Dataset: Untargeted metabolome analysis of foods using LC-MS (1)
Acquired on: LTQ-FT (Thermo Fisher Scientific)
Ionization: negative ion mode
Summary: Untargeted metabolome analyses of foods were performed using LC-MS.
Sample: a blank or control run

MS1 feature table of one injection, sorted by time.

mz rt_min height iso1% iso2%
430.249 102.68 3.6e3 - -
343.268 102.72 6.5e3 - -
1381.158 102.76 2.7e3 - -
613.865 102.85 4.7e3 - -
789.248 102.85 3.4e3 - -
552.481 102.85 3.0e3 - -
447.237 102.90 2.8e3 - -
407.266 102.94 4.3e4 - -
575.322 102.94 1.3e4 - -
519.338 102.94 7.7e3 - -
505.376 102.94 3.5e3 - -
748.150 102.94 3.1e3 59 -
444.246 102.99 2.8e4 - -
497.345 102.99 7.5e3 - -
721.130 102.99 7.0e3 47 -
445.240 103.03 6.1e4 16 2
503.210 103.03 8.4e3 17 -
597.315 103.03 3.3e3 - -
453.272 103.08 7.2e4 - -
455.269 103.08 3.6e3 - -
613.875 103.13 3.5e3 - -
513.239 103.17 5.0e3 - -
505.207 103.17 4.4e3 17 -
690.608 103.22 3.7e3 - -
520.342 103.22 2.8e3 - -
443.243 103.27 1.6e5 - -
408.269 103.27 6.9e3 14 -
454.275 103.31 1.2e4 - -
470.262 103.31 9.0e3 18 8
633.292 103.36 5.5e3 - -
552.478 103.45 3.0e3 - -
430.249 103.50 2.6e3 - -
600.344 103.54 4.9e3 - -
565.344 103.54 4.1e3 23 -
690.574 103.59 4.1e3 - -
613.843 103.59 4.0e3 - -
513.304 103.82 2.7e3 - -
690.559 103.86 4.2e3 - -
613.833 103.86 4.0e3 - -
789.209 103.86 3.0e3 - -
381.261 103.86 2.8e3 - -
552.450 103.86 2.8e3 - -
613.854 103.91 3.6e3 - -
454.275 103.91 3.5e3 - -
741.532 103.91 3.1e3 - -
576.326 103.91 2.7e3 - -
680.552 104.01 2.8e3 - -
690.576 104.05 4.2e3 - -
573.325 104.10 3.5e4 - -
871.148 104.15 1.1e4 67 94
898.169 104.15 6.3e3 61 54
519.259 104.15 5.0e3 - -
441.282 104.15 3.5e3 - -
398.259 104.15 3.4e3 - -
755.529 104.24 4.7e3 - -
679.548 104.34 7.2e3 - -
688.584 104.34 2.8e3 - -
547.273 104.34 2.7e3 - -
613.867 104.44 3.1e3 - -
690.597 104.44 2.9e3 - -
496.351 104.48 4.6e3 - -
789.240 104.48 3.0e3 - -
1019.225 104.67 3.5e3 - -
471.274 104.72 1.1e4 22 -
1078.772 104.72 1.0e4 76 -
405.287 104.72 2.8e3 29 -
687.580 104.76 6.3e3 - -
784.451 104.81 6.1e4 48 71
871.148 104.81 3.3e4 71 89
690.545 104.81 3.1e3 - -
898.168 104.86 1.4e4 64 40
517.262 104.86 1.2e4 - -
881.178 104.86 4.7e3 82 49
473.272 104.86 4.3e3 - -
425.241 104.86 4.2e3 - -
503.282 104.86 4.1e3 - -
443.261 104.86 3.8e3 - -
495.347 104.91 2.2e4 - -
794.480 104.91 1.9e4 47 39
501.285 104.91 1.4e4 - -
804.508 104.91 9.9e3 51 -
788.444 104.91 7.9e3 - -
447.298 104.91 5.1e3 - -
580.965 104.91 2.7e3 - -
569.366 104.91 2.6e3 - -
917.504 105.11 6.6e3 41 -
690.567 105.11 5.8e3 - -
613.841 105.11 5.6e3 - -
552.458 105.11 4.0e3 - -
424.967 105.11 3.2e3 - -
394.616 105.11 3.1e3 - -
460.385 105.11 2.6e3 - -
628.719 105.15 2.3e5 16 12
482.789 105.15 1.9e5 4 7
774.650 105.15 7.2e4 - -
626.724 105.15 5.5e4 39 3
480.794 105.15 3.4e4 37 1
334.864 105.15 3.2e4 3 -
625.642 105.15 2.8e4 18 4
554.719 105.15 2.5e4 7 11
